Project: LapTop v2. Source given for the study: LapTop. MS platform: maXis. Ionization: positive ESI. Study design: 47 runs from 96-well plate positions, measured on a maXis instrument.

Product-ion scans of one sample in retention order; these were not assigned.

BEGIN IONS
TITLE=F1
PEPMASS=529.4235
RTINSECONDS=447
88.9926 62
109.0627 100
119.1048 64
176.9731 62
191.1095 59
195.0959 57
201.1146 72
219.1031 56
227.1257 55
233.1120 55
238.1687 60
275.1186 55
378.3212 56
389.2642 55
414.3096 55
461.3283 56
493.3487 62
527.3625 66
END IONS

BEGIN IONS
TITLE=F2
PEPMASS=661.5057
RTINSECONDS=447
95.0896 30
210.0788 37
211.0937 36
215.1414 30
244.1672 26
285.1988 39
287.1615 31
321.1640 28
333.1643 42
373.2613 35
381.1927 26
505.3482 35
647.4120 32
647.4492 37
658.4259 64
658.4587 28
659.4355 100
659.4548 37
END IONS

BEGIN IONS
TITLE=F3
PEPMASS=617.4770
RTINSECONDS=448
81.9957 25
157.1017 31
201.1681 24
261.8866 24
317.1713 100
318.1765 33
333.1675 34
345.2065 35
378.2978 26
409.3319 25
418.2206 27
421.2517 25
429.3698 33
547.3456 27
559.8306 25
597.3755 25
598.0513 25
614.4584 25
END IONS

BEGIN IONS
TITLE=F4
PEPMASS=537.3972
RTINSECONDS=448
109.0647 24
109.1000 24
147.1162 24
152.1195 25
165.1280 24
183.0910 27
245.1424 27
289.1665 23
291.3212 26
319.2422 24
320.9857 23
345.2299 24
408.3284 24
489.3195 24
490.3142 25
507.3196 23
534.3793 37
535.3685 100
END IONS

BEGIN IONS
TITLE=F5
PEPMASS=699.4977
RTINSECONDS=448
171.1053 36
176.1142 23
295.0975 21
399.2318 23
401.2286 76
402.2343 26
435.3177 19
445.1877 21
445.2470 23
447.2548 19
522.4673 21
538.2345 19
670.4448 20
695.4563 27
696.4660 32
696.5026 41
697.3968 34
697.4583 100
END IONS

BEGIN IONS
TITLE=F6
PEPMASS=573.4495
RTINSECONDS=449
121.0987 64
125.0609 53
183.1178 58
199.0329 63
249.1101 54
262.1117 59
279.2003 57
303.1901 100
317.1775 56
361.2779 54
364.6573 57
367.2822 56
467.1979 57
553.3513 54
571.3536 98
571.3934 70
571.4301 60
571.5077 57
END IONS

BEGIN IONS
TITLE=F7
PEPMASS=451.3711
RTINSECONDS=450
107.0833 30
119.0853 44
131.0854 37
133.1017 48
135.1151 30
143.0816 29
145.0984 35
147.1130 32
173.1292 30
175.1497 28
185.1317 40
187.1480 100
189.1618 28
199.1497 48
201.1657 38
203.1759 27
239.1796 30
391.3367 32
END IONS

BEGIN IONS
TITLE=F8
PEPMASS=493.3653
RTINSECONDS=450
133.1147 6
145.0994 5
181.0835 5
211.0944 5
237.1138 8
261.1211 5
267.1940 5
279.2169 5
313.2735 7
315.2644 5
332.7995 5
349.2652 5
408.0349 6
444.2041 6
453.3336 100
454.3338 23
455.3347 7
491.3524 9
END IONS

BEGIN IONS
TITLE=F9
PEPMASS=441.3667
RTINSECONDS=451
105.0790 64
117.1466 74
119.0873 81
130.0807 70
135.1160 77
141.0676 69
147.1225 69
157.1052 100
187.2174 67
191.1753 66
197.1354 77
198.1362 70
328.2588 76
379.3388 89
384.3243 64
397.9949 79
409.3416 74
439.3391 64
END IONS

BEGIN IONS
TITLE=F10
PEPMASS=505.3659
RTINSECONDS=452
96.0924 51
102.0616 38
105.0668 36
107.0924 35
111.1178 39
213.1944 36
225.1400 35
231.9460 44
249.1082 85
250.1054 59
251.1317 37
288.1428 35
369.1179 35
381.2120 38
427.3408 100
437.0871 41
463.2992 35
503.3248 63
END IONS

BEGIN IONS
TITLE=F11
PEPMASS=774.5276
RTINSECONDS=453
111.8485 28
127.0800 27
140.1151 26
184.0717 45
275.2039 26
287.8391 31
311.3084 28
397.3209 26
467.2756 27
498.3567 26
505.3400 39
506.2318 26
507.3555 45
694.0017 27
713.4330 26
758.5016 32
771.5284 100
772.5061 30
END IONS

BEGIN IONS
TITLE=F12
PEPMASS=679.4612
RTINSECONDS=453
135.0739 31
157.0894 32
171.0997 45
197.0813 55
209.0769 35
211.0956 63
213.1104 72
227.1270 41
367.2081 51
423.1955 64
424.1992 32
424.2412 39
491.3289 69
505.3542 100
506.3610 59
663.4860 33
675.4383 35
677.4540 90
END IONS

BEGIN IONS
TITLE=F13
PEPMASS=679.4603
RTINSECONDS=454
124.0844 37
128.0655 32
156.9474 31
171.1005 31
200.9482 31
227.1289 35
370.2382 38
423.1976 35
505.3527 45
535.3504 31
635.4606 38
650.4530 42
675.4275 44
675.4738 45
676.4609 70
677.4520 100
677.4741 31
677.4839 62
END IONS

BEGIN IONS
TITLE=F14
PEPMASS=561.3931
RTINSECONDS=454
107.0863 13
109.1000 13
112.0737 14
135.1160 13
147.1114 15
223.0532 13
233.1132 13
249.1091 100
250.1119 29
257.2443 17
261.1502 19
305.1353 18
306.1385 14
395.3296 13
494.3561 14
524.3729 13
524.8581 15
559.3945 21
END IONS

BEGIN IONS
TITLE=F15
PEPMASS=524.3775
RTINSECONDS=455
171.0993 37
205.1020 46
210.1104 35
225.1191 34
239.2316 34
338.0551 35
405.7646 35
449.3368 38
459.3214 37
483.3423 43
485.3518 43
487.3947 36
490.3494 41
498.5253 36
517.3843 38
521.3729 98
522.3784 100
522.6173 36
END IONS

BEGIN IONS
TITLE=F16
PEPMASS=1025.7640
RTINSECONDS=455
108.8841 12
227.1256 16
249.1087 20
449.3184 15
463.3427 11
485.2590 12
505.3504 100
527.3377 12
549.3618 14
561.3804 34
633.4261 16
781.4283 14
861.8571 12
1022.6511 20
1022.7014 23
1023.6579 13
1023.7442 12
1024.2002 12
END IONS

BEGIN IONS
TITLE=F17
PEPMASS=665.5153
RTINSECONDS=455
171.0941 21
189.0887 35
193.0414 22
211.0975 29
225.1161 23
313.2795 33
353.2288 62
363.2234 26
409.2519 49
454.2947 21
486.7627 23
563.3934 21
565.4154 23
646.4123 33
651.4930 26
662.3492 26
662.4593 57
663.4728 100
END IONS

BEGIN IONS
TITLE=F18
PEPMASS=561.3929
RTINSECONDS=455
80.0073 22
235.2193 26
249.1112 100
250.1274 27
263.1684 38
278.1381 22
305.1338 85
313.2743 22
323.1412 28
323.7134 22
349.2616 26
415.3341 22
524.3647 40
524.8757 47
525.3640 40
538.6775 20
559.3563 38
559.3923 61
END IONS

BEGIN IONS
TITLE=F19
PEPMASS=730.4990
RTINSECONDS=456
155.0943 12
309.1927 12
345.2373 13
429.2749 12
453.2445 16
533.3701 15
635.4419 15
635.6926 15
661.4600 15
665.5084 21
666.4995 22
693.4891 13
726.4808 13
727.4798 17
727.5367 25
727.5759 16
728.4936 100
728.9966 65
END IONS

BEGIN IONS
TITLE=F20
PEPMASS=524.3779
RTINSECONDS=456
109.0979 36
180.1084 34
204.9938 33
242.1471 41
261.8930 38
281.1877 41
381.2664 34
415.0789 34
458.5602 39
481.3226 39
485.3659 80
486.3618 67
502.2615 34
513.5422 55
515.5224 37
521.3772 100
522.3754 74
522.4083 45
END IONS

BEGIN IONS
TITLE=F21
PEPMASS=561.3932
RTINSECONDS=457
64.9642 21
225.0654 23
249.1076 43
263.1572 24
274.7228 24
276.1056 24
305.1351 35
318.1772 24
319.1732 22
349.2682 32
420.2728 24
432.3687 24
475.3314 22
495.3381 22
524.3636 27
524.8529 67
559.3523 34
559.4001 100
END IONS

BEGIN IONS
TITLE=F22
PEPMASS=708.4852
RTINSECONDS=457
108.0866 18
144.0761 18
192.0893 18
305.1382 21
318.2376 17
351.2155 16
375.1984 16
440.1899 16
463.2564 20
523.4042 18
573.2925 20
649.3883 16
664.4576 18
704.5020 67
704.9361 18
705.3922 59
705.4934 100
706.4692 59
END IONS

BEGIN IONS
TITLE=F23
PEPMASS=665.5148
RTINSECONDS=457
99.0822 25
123.1139 35
173.1354 22
192.1059 22
211.0889 29
239.0918 29
267.1693 33
281.0977 21
353.2285 29
354.2070 21
409.2531 24
409.2593 24
617.4596 22
662.3572 42
662.4452 33
662.9452 23
663.3613 24
663.4695 100
END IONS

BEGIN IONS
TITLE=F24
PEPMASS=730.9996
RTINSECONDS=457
105.0688 14
125.0966 10
128.1375 10
227.1300 14
245.1611 11
331.1693 10
403.2690 20
429.2648 10
473.2093 12
489.3592 17
660.8762 11
663.4809 11
665.4998 15
697.9707 15
727.5126 13
728.4941 68
728.9966 100
729.4964 66
END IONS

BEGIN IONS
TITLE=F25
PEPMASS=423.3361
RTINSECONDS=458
95.0891 48
105.0689 47
107.0904 100
119.0852 65
129.0712 59
137.1322 60
142.9849 57
171.1774 47
175.1129 47
184.9010 56
227.1616 55
237.1722 52
307.2377 53
317.2025 58
320.0067 59
321.1674 60
405.3522 51
421.2273 48
END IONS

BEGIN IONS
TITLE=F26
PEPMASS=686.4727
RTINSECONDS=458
199.1340 59
209.0826 75
265.1422 57
339.2994 78
361.2501 84
385.2288 74
388.2462 73
389.2269 56
427.9020 58
433.2213 87
439.3475 62
503.3357 58
619.4199 59
682.4848 57
683.4422 100
683.4968 57
684.0024 62
684.4774 79
END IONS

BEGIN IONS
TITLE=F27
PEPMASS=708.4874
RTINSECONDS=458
109.1021 17
174.1012 15
191.1231 17
226.9518 20
250.1148 16
265.9597 19
365.2736 16
449.2859 16
509.3372 16
605.4662 16
664.9415 16
704.5059 41
705.3812 100
705.4539 98
706.3889 99
706.4653 46
706.4755 59
706.6609 19
END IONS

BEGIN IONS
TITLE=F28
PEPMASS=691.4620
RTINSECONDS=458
123.0814 40
209.0788 100
210.0780 27
211.0936 35
245.1300 26
307.1489 24
433.2240 35
435.2009 42
435.2326 29
437.2086 23
483.3648 25
503.3382 29
505.3437 28
506.3437 24
686.9658 32
687.4500 57
687.9521 68
689.4581 62
END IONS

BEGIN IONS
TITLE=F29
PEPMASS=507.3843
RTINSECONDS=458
101.9311 11
103.0545 10
159.0746 12
192.1059 11
205.0849 10
209.1229 11
249.1126 11
251.1168 25
306.9066 11
439.3391 11
448.3759 10
449.3112 10
464.3528 11
482.3765 11
489.3283 10
491.3716 11
502.5829 10
505.3506 100
END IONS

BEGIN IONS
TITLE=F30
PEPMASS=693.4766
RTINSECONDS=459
107.0878 22
125.0954 35
171.1009 11
209.0770 28
211.0942 58
212.0945 13
227.1278 12
377.2206 13
435.2325 17
437.2171 44
438.2186 19
483.3672 20
505.3460 100
506.3511 17
507.3539 15
689.4874 16
691.4686 52
691.4919 32
END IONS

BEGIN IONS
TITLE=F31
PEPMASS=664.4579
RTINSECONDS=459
173.0950 7
211.0929 13
223.0977 9
265.1416 10
266.1566 7
333.1912 9
341.2068 7
353.2507 7
379.2169 7
493.3344 8
547.3541 10
603.3932 9
660.4733 10
661.3554 100
661.4698 40
662.3593 44
662.4412 23
662.4805 18
END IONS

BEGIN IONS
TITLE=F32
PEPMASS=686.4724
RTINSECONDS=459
151.0765 30
244.2217 28
261.1430 36
333.1698 43
347.1878 43
361.2416 33
387.2518 33
411.2472 29
433.2145 41
447.3112 32
449.3212 31
479.3501 29
533.3686 37
604.4485 30
682.4913 28
683.4770 61
683.4862 100
684.4695 93
END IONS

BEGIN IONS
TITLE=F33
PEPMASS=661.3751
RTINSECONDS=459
142.9398 20
191.1176 11
211.0906 15
225.0803 9
239.0919 10
320.1857 10
333.1757 11
351.1745 15
361.2343 11
375.2194 11
406.2254 10
411.3589 12
519.3492 10
541.4034 28
541.4553 12
658.4266 12
658.4651 11
659.4688 100
END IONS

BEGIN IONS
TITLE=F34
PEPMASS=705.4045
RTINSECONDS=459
226.9516 66
279.2004 37
365.1355 37
377.2180 37
389.1855 29
419.2501 31
446.2813 26
447.2386 41
449.3280 26
505.3422 33
585.4335 35
586.4328 28
587.4418 36
641.4867 30
701.4606 27
702.4692 50
703.4449 54
703.4897 100
END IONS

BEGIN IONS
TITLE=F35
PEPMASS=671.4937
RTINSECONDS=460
97.1011 15
125.0961 30
171.1008 45
189.1115 14
227.1275 100
239.2423 29
387.2394 13
397.2209 36
403.2467 16
416.2329 13
417.2250 29
419.2363 13
481.3262 17
483.3673 38
642.4236 13
653.4650 12
669.4459 18
669.4836 15
END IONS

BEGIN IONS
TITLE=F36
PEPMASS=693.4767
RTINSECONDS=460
109.1005 24
125.0968 30
171.1029 20
211.0948 46
227.1290 42
228.1337 17
401.2275 16
415.2733 21
435.2354 28
437.2122 88
438.2134 32
505.3492 63
506.3553 37
664.4409 23
689.4750 38
690.4544 34
690.5228 19
691.4708 100
END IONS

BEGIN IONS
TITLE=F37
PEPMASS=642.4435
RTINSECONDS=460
167.8246 17
207.1061 15
229.2024 17
255.1752 15
283.2633 23
286.1815 16
301.1991 16
312.2107 16
317.1711 100
318.1778 22
337.1211 18
384.6909 16
385.1942 16
495.3526 20
507.3615 18
585.2911 16
639.4504 27
640.4522 51
END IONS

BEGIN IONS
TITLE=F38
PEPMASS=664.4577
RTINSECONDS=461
166.0937 8
211.0940 19
212.1330 8
305.1751 11
320.0920 10
361.2251 13
379.4590 8
380.2186 9
449.3238 8
459.5230 8
553.3516 8
642.4641 9
660.4476 8
661.3549 100
661.4597 55
662.3639 48
662.4301 24
662.4655 25
END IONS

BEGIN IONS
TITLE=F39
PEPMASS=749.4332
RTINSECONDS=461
142.9373 33
265.1113 26
267.1551 38
287.1444 24
319.0220 25
365.1516 33
418.4158 25
430.6831 28
629.4620 89
629.5643 29
630.4642 40
631.4426 27
681.4675 30
709.3795 30
745.5223 38
746.5074 33
747.4972 100
747.5377 63
END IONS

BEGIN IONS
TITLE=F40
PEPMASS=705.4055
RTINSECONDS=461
193.1231 23
249.1103 24
265.1048 23
305.1320 24
329.2399 33
361.2313 24
375.2169 24
377.2279 39
447.2236 23
449.1962 28
521.3653 23
585.4319 100
586.4381 71
635.4336 27
701.4916 43
702.5092 43
703.4492 55
703.5076 46
END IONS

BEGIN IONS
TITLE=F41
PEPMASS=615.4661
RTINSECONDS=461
105.0770 51
123.1271 68
145.0612 66
191.8165 65
214.1595 52
246.1647 56
262.1408 58
300.1612 55
329.2439 100
347.2089 78
347.2343 70
361.1928 69
364.1715 55
407.3384 64
512.4296 55
591.4025 78
596.8798 66
613.4103 82
END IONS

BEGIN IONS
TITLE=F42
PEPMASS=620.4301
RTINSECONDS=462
151.0374 24
267.2134 16
291.1956 21
313.2763 21
325.2609 16
333.2025 27
335.2056 16
347.2174 23
361.2114 16
363.2346 19
364.2178 15
503.3589 18
547.3585 15
549.3905 18
561.3749 16
617.3409 18
617.4362 100
618.4332 55
END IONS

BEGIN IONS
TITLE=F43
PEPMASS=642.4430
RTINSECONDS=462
155.1067 14
185.1336 9
243.1135 11
305.1741 12
313.2787 11
317.1725 100
318.1721 27
319.1903 23
337.1125 9
347.2156 10
557.3349 10
573.3701 25
574.3719 10
599.4531 9
638.4437 14
639.4515 35
640.4542 18
640.8875 11
END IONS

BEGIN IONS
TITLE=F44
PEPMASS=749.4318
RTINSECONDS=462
167.1118 18
231.1532 18
251.1411 18
301.1370 18
309.1298 18
409.2237 24
437.2450 20
475.3139 18
477.3190 28
489.2867 18
555.0416 19
593.3821 19
629.4580 100
647.4437 19
745.5204 39
746.5268 23
747.5139 63
747.7179 18
END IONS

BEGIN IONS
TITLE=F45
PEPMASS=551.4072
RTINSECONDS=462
93.0792 12
135.0952 15
139.0789 11
178.1362 15
209.0829 15
209.1516 15
211.0939 34
215.1851 14
227.1765 14
234.1134 15
240.1182 13
265.0984 12
294.1826 16
397.2693 13
475.3789 13
489.4383 14
528.9280 12
549.3767 100
END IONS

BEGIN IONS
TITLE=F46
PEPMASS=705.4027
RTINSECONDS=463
237.1048 30
253.1414 33
305.1463 31
359.2157 35
363.1704 31
365.1323 36
377.1906 32
401.2301 100
585.4347 58
585.4865 39
586.4296 42
637.4421 35
685.4703 31
701.4415 31
702.4896 50
703.4437 89
703.4970 89
703.5047 72
END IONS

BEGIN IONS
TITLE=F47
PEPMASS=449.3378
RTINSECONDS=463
90.9751 17
129.0802 20
139.9292 19
152.0386 15
153.9449 15
155.0820 17
163.1129 15
165.0897 17
192.0701 16
224.1505 20
265.1405 22
287.1917 18
291.1482 15
296.0138 15
363.1932 18
409.2975 16
447.3239 100
447.3704 20
END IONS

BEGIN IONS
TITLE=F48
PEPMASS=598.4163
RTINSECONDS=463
232.1430 63
255.2611 55
303.1926 75
317.1767 81
318.1808 87
349.7599 55
361.2479 51
433.8793 56
440.1691 54
529.3956 53
533.3863 52
571.3750 52
594.4193 64
595.3909 88
595.4250 100
596.3602 55
596.4169 99
596.6808 66
END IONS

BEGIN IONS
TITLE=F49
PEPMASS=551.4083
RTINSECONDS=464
127.0772 9
136.1142 7
139.9692 8
154.1053 7
161.0622 7
171.1020 8
209.0732 11
210.0816 9
211.0931 29
266.1046 8
271.1844 8
295.1574 8
342.3172 12
355.3195 9
429.2977 8
548.3615 11
549.3807 100
549.4772 10
END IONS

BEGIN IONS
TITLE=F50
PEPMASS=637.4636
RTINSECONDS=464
84.0979 18
99.0803 20
143.0301 19
209.0826 17
211.0928 28
226.9550 25
233.0832 17
250.1683 17
299.1744 17
498.3168 17
566.0352 18
573.3747 22
595.3797 17
601.9141 26
617.4321 18
633.4364 28
634.4417 24
635.4485 100
END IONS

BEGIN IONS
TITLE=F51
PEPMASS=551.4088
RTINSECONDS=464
133.1010 16
168.1107 10
171.1158 10
209.0750 16
211.0916 21
212.1475 12
227.1196 14
267.1222 12
273.1725 15
327.2328 16
341.3059 17
342.7735 14
413.3183 11
423.3604 11
429.2812 11
453.8879 11
504.3264 14
549.3738 100
END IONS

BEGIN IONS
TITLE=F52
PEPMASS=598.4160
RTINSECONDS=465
79.9877 30
125.0988 30
147.1138 31
203.0509 35
243.1796 38
254.1439 31
277.1805 34
287.1635 35
317.1659 33
341.1959 33
351.2602 34
391.4721 32
509.2879 31
552.8698 31
595.3408 36
595.4242 100
596.3862 82
596.4276 48
END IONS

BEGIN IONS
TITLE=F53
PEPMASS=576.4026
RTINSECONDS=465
233.0765 41
233.1137 30
235.1309 22
261.1566 19
289.1010 21
317.1683 28
318.1707 27
321.1641 22
341.2960 20
390.9254 20
439.1974 19
477.3647 31
499.5204 18
507.3633 22
558.5798 18
573.3757 100
574.3756 66
574.3948 86
END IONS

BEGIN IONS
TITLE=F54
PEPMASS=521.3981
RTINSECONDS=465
137.1089 22
171.0968 25
206.1200 21
209.1143 18
236.0404 25
239.2378 18
248.1343 21
263.1206 21
263.1432 21
311.2838 21
313.2752 34
314.2732 18
321.1603 21
363.2462 22
413.1162 18
418.9814 21
451.3242 18
519.3676 100
END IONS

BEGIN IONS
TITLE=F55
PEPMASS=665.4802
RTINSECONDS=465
143.1062 14
158.9668 17
193.1187 18
195.0886 13
211.0955 54
351.2073 15
407.2351 24
408.2420 14
409.2242 20
410.2227 15
477.3481 30
498.3078 15
505.3522 19
598.8978 14
661.4896 22
662.4893 22
663.4749 100
663.9419 16
END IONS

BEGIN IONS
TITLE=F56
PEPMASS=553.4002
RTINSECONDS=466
550.3727 5
551.3909 100
END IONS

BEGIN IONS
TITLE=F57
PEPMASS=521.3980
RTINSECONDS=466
104.8651 15
139.0180 14
139.9622 14
166.0596 17
202.1311 18
203.0255 14
209.1137 24
210.0817 14
210.1186 14
252.8726 17
313.2742 20
330.3267 16
436.2187 18
441.3507 15
474.3521 14
518.3846 14
519.3637 100
519.4194 24
END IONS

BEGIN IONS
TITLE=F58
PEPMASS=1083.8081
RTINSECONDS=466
137.0997 48
145.1067 47
321.8450 48
344.2442 51
371.2453 62
423.3319 50
455.9070 53
460.2952 55
489.3564 59
527.3470 49
575.3692 53
601.8557 48
605.3881 47
606.4034 64
702.4437 51
773.9919 47
1081.6459 46
1082.2350 100
END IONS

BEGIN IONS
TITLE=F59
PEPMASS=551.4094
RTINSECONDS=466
139.0696 22
153.0900 22
155.1117 23
211.1379 25
243.1384 23
309.8611 24
334.0199 24
360.2282 25
376.0695 22
378.0814 27
389.2720 22
391.2873 24
425.6591 23
485.3380 24
546.3573 23
548.4230 27
548.4789 22
549.3830 100
END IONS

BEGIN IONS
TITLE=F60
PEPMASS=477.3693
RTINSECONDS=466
80.9278 42
101.0916 30
122.1076 35
132.9932 27
147.0801 31
154.0585 27
190.0059 31
193.0868 27
221.1108 35
239.8750 30
249.1406 29
262.1088 29
270.9684 29
297.2468 29
317.1282 39
386.3427 27
471.7182 27
475.3411 100
END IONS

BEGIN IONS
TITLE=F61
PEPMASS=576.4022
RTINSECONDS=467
149.1313 17
223.0944 18
233.1116 28
255.0928 18
257.0945 17
277.1508 18
277.2104 19
281.1344 17
310.3443 17
317.1716 60
319.1545 49
319.1913 19
321.1722 22
451.5018 18
507.3703 22
573.3676 59
573.4163 100
574.4124 38
END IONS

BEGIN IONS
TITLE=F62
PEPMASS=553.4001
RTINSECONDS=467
227.1320 16
550.3811 30
551.3915 100
551.4452 24
END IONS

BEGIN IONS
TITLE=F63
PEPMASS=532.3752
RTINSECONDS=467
135.0074 33
158.9693 38
193.1243 31
195.0979 100
251.1271 84
273.1825 31
277.1420 86
283.2758 35
316.1798 33
316.3602 33
398.2292 31
435.3552 33
466.5194 32
491.3678 31
520.0475 31
522.0312 36
529.3947 37
530.3857 31
END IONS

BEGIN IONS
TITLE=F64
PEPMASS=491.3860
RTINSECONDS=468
105.0729 7
109.0668 6
131.0852 7
159.1223 7
171.1436 6
193.1658 7
212.2431 6
219.1001 7
235.0943 8
235.1300 100
236.0374 8
236.1331 20
249.1535 6
281.0741 8
349.1986 7
378.2012 7
400.7491 6
489.3555 15
END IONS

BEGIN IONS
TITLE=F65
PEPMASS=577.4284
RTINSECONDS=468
88.9813 13
99.0605 13
131.0898 16
147.1163 13
233.1180 12
249.1072 21
258.1445 12
318.1741 14
321.1687 30
331.2164 14
375.2177 14
473.6810 14
510.8554 13
513.3936 15
559.4056 13
574.3984 15
575.3992 100
575.4673 21
END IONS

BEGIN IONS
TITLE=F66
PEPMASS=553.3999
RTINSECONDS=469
489.3320 44
489.3613 19
495.6878 18
550.3965 29
550.7106 19
551.3187 27
551.3867 100
551.6307 30
END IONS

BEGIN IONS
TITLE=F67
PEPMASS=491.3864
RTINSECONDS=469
93.9253 16
109.0668 13
123.0565 13
123.0786 13
131.0897 12
139.0836 13
154.0633 12
224.1415 15
233.1140 89
234.0283 14
234.1194 56
235.1304 100
236.1345 31
280.0551 14
328.3129 11
338.9333 14
343.8531 12
489.3348 31
END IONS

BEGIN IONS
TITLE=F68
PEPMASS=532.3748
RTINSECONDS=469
217.1176 33
219.1088 59
222.1068 32
225.1251 33
261.1662 41
277.1369 49
362.9317 38
393.2905 31
395.7251 39
457.3644 35
457.8238 32
465.3646 49
469.8411 33
471.0790 32
489.3370 100
491.3624 57
529.3749 58
530.4209 43
END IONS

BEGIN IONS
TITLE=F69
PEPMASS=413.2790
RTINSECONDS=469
125.9477 22
147.1126 19
152.0607 25
171.0057 30
189.0189 20
199.0162 16
228.1758 16
236.9089 24
301.1413 100
302.1408 46
303.1522 26
314.2838 18
320.1525 29
339.0321 18
348.2219 17
398.0387 16
411.3236 21
411.3495 18
END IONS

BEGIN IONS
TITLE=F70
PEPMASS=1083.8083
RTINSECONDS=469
158.9704 37
213.1393 34
226.9468 64
226.9788 47
293.1774 38
311.0208 40
317.1707 39
331.2597 36
335.1911 33
403.2330 33
467.3452 100
470.2550 49
607.4225 48
617.4323 39
637.4496 38
655.4072 34
1080.7469 37
1081.7628 86
END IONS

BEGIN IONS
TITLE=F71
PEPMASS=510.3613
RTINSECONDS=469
129.9855 13
174.1248 13
247.7554 13
255.1530 13
257.1613 15
295.2649 12
340.9792 13
365.2159 13
443.2926 18
449.3956 14
452.3471 13
467.3491 100
468.3519 48
469.1212 15
484.3658 13
507.3659 39
508.2428 12
508.3627 27
END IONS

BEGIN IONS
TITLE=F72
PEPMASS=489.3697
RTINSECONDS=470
233.1145 100
234.1186 12
235.1338 5
END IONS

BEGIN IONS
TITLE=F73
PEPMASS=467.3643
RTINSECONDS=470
110.0596 72
163.1434 47
184.8907 66
190.0360 81
191.1066 55
201.0299 57
259.0910 53
291.1922 54
319.3382 55
329.7341 62
335.8795 66
340.0031 46
356.1107 54
375.1212 86
381.2274 53
412.2839 59
425.7122 51
465.3683 100
END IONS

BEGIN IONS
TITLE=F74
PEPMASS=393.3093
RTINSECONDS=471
50.0171 9
96.9207 13
121.0331 8
129.0711 8
135.9309 8
145.1118 7
149.0239 100
150.0274 17
159.1172 10
167.0347 10
172.9956 7
173.1343 7
177.1688 7
185.0551 8
226.1765 8
281.1576 10
347.1909 6
391.1967 7
END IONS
